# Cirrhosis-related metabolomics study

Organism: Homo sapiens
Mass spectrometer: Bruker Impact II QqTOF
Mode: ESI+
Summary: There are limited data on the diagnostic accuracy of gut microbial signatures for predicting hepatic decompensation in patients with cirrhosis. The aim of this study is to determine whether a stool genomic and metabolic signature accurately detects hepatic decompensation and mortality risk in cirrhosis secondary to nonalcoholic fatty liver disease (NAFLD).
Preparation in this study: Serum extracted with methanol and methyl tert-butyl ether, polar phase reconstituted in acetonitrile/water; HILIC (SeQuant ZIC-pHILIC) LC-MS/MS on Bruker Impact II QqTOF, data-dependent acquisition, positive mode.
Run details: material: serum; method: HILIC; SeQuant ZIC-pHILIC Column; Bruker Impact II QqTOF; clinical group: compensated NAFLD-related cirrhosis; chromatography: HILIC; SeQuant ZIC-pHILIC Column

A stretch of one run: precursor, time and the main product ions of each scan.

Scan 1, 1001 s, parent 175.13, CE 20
# MZ;I(rel)
70.07;1000
116.07;205
175.12;200

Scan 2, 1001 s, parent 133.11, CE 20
# MZ;I(rel)
70.07;1000
71.07;53
116.08;154

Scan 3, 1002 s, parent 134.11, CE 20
# MZ;I(rel)
70.07;1000
71.07;51
116.08;181

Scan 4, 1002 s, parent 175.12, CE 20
# MZ;I(rel)
70.07;1000
116.08;223
175.12;255

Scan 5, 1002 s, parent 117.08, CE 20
# MZ;I(rel)
70.07;1000

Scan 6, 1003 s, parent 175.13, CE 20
# MZ;I(rel)
70.07;1000
116.08;195
175.12;289

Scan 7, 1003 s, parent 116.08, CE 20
# MZ;I(rel)
70.07;1000
71.07;84
116.08;118

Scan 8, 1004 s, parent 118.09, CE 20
# MZ;I(rel)
70.07;1000
116.07;258
118.09;793

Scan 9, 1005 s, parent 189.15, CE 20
# MZ;I(rel)
84.08;1000
130.09;283
144.12;642
189.14;759

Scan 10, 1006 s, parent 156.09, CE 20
# MZ;I(rel)
98.98;405
110.08;1000

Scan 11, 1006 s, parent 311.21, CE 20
# MZ;I(rel)
311.21;1000

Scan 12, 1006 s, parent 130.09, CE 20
# MZ;I(rel)
70.07;1000
84.08;39
116.07;149

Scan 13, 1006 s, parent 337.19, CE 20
# MZ;I(rel)
337.18;1000

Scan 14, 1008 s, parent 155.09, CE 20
# MZ;I(rel)
110.08;1000

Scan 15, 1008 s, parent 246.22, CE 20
# MZ;I(rel)
246.21;1000

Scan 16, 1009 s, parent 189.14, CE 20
# MZ;I(rel)
84.08;1000
144.12;754
189.14;406

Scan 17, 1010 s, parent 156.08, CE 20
# MZ;I(rel)
98.98;529
110.08;1000

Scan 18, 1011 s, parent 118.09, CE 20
# MZ;I(rel)
70.07;404
118.09;1000

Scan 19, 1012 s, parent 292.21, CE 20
# MZ;I(rel)
118.09;1000
175.12;460

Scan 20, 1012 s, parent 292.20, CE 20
# MZ;I(rel)
118.09;1000
175.13;297

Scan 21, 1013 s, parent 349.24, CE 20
# MZ;I(rel)
175.12;1000

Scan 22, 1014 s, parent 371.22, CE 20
# MZ;I(rel)
197.11;1000

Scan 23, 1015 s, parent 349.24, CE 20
# MZ;I(rel)
175.12;1000
176.13;75

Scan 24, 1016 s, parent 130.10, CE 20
# MZ;I(rel)
70.07;1000
116.08;149

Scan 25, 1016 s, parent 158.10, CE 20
# MZ;I(rel)
98.98;1000

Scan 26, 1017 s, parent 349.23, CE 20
# MZ;I(rel)
175.12;1000
176.13;53

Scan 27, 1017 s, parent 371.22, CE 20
# MZ;I(rel)
197.11;1000

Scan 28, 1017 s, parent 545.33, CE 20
# MZ;I(rel)
197.11;615
371.22;1000

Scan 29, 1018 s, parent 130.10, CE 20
# MZ;I(rel)
70.07;1000
116.08;210

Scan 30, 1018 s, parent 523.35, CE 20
# MZ;I(rel)
175.12;1000
349.24;482

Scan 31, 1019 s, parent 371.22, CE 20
# MZ;I(rel)
179.10;166
197.11;1000
198.11;107

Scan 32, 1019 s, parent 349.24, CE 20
# MZ;I(rel)
116.08;55
175.12;1000
176.13;99

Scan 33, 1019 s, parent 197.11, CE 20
# MZ;I(rel)
98.98;1000

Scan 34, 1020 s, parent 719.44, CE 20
# MZ;I(rel)
371.22;1000
545.33;342

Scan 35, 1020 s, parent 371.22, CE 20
# MZ;I(rel)
138.06;58
175.12;69
179.10;196
180.08;43
197.11;1000
198.11;59
371.22;65

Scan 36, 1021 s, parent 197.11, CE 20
# MZ;I(rel)
179.10;1000

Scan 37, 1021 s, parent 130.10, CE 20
# MZ;I(rel)
70.07;1000
71.05;373
130.10;313

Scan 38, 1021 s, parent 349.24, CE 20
# MZ;I(rel)
175.12;1000
176.13;54

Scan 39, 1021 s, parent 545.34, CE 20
# MZ;I(rel)
197.11;833
371.22;1000
372.22;189

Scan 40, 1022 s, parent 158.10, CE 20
# MZ;I(rel)
98.98;1000

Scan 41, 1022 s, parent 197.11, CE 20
# MZ;I(rel)
137.07;500
138.06;1000
179.10;910
180.08;544
197.11;566

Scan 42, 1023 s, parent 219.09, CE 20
# MZ;I(rel)
98.98;568
159.06;530
177.07;522
219.09;1000

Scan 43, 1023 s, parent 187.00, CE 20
# MZ;I(rel)
105.00;1000

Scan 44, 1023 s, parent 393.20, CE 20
# MZ;I(rel)
219.09;1000

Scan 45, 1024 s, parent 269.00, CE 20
# MZ;I(rel)
105.00;1000
187.00;138

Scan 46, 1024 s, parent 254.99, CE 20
# MZ;I(rel)
90.98;287
105.00;1000

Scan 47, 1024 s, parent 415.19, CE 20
# MZ;I(rel)
105.00;484
187.00;357
219.09;1000
415.18;318

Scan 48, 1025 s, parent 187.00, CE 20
# MZ;I(rel)
105.00;1000
106.00;34

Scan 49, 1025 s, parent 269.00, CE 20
# MZ;I(rel)
105.00;1000
187.00;100

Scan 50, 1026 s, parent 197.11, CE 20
# MZ;I(rel)
137.07;590
138.06;1000
162.07;314
179.10;990
180.08;477
197.11;403

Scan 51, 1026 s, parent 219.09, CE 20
# MZ;I(rel)
159.06;414
177.07;224
219.09;1000

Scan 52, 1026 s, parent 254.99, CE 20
# MZ;I(rel)
90.98;234
105.00;1000
172.99;43
187.00;44

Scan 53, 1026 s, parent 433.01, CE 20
# MZ;I(rel)
105.00;1000
187.00;575
219.09;79
269.01;733
270.01;59

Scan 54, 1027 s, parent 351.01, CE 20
# MZ;I(rel)
105.00;1000
187.00;392
269.00;241

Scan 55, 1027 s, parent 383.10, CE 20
# MZ;I(rel)
105.00;198
159.06;74
187.00;78
219.09;1000
220.09;108

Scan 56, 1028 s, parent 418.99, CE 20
# MZ;I(rel)
90.98;131
105.00;1000
172.99;115
187.00;475
219.09;59
254.99;384
269.00;474

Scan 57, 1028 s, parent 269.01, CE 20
# MZ;I(rel)
105.00;1000
187.00;107

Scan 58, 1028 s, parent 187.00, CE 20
# MZ;I(rel)
105.00;1000

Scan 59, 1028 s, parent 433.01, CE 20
# MZ;I(rel)
105.00;1000
187.00;627
269.00;741
270.01;46

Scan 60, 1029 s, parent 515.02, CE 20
# MZ;I(rel)
105.00;399
187.00;605
269.00;1000
270.01;59
351.01;141
433.01;448
434.02;55
515.01;95

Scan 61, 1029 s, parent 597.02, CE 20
# MZ;I(rel)
105.00;119
187.00;247
269.01;1000
270.01;68
351.01;54
433.01;483
434.02;58
515.02;333
516.02;44
597.02;47

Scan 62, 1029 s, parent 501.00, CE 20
# MZ;I(rel)
90.98;36
105.00;646
172.99;133
187.00;773
188.00;42
219.09;39
254.99;467
269.00;1000
270.01;78
336.99;76
351.01;115
419.00;364
420.00;49
433.01;175
501.00;76

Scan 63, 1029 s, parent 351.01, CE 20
# MZ;I(rel)
105.00;1000
187.00;377
269.01;226

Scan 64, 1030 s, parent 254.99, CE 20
# MZ;I(rel)
90.98;271
105.00;1000
172.99;66
187.00;76

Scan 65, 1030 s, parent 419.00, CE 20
# MZ;I(rel)
90.98;96
105.00;1000
172.99;87
187.00;466
188.00;32
254.99;350
269.00;400

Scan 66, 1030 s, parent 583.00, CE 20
# MZ;I(rel)
105.00;157
172.98;41
187.00;321
254.99;336
255.99;33
269.00;1000
270.01;86
336.99;31
351.01;54
419.00;345
420.00;51
433.01;304
501.00;298
502.01;37
515.01;136
583.00;46

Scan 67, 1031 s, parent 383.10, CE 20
# MZ;I(rel)
105.00;195
159.06;93
187.00;67
219.09;1000
220.09;60
269.00;61

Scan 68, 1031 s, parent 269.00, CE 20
# MZ;I(rel)
105.00;1000
187.00;91

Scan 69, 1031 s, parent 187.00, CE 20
# MZ;I(rel)
105.00;1000

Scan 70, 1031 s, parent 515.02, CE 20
# MZ;I(rel)
105.00;364
187.00;616
269.00;1000
270.01;66
351.01;139
433.01;425
434.02;52
515.02;75

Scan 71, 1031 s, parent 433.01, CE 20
# MZ;I(rel)
105.00;1000
187.00;618
269.00;760
270.01;56

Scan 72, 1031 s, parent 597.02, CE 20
# MZ;I(rel)
105.00;117
187.00;257
269.00;1000
270.01;63
351.01;63
433.01;493
434.01;58
515.02;287
516.02;38
597.02;57

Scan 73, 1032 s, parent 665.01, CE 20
# MZ;I(rel)
105.00;83
187.00;138
254.99;266
269.01;1000
270.01;67
336.99;58
351.01;175
419.00;359
433.01;381
434.02;57
501.00;572
502.00;54
515.02;494
516.02;71
583.00;91
597.02;61
665.01;188

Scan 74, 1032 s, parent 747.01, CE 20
# MZ;I(rel)
187.00;114
254.99;215
269.00;1000
351.01;162
419.00;485
433.01;778
434.02;151
501.00;497
515.02;475
516.02;122
583.00;391
584.01;83
597.02;281
665.01;193
679.02;98
747.01;294
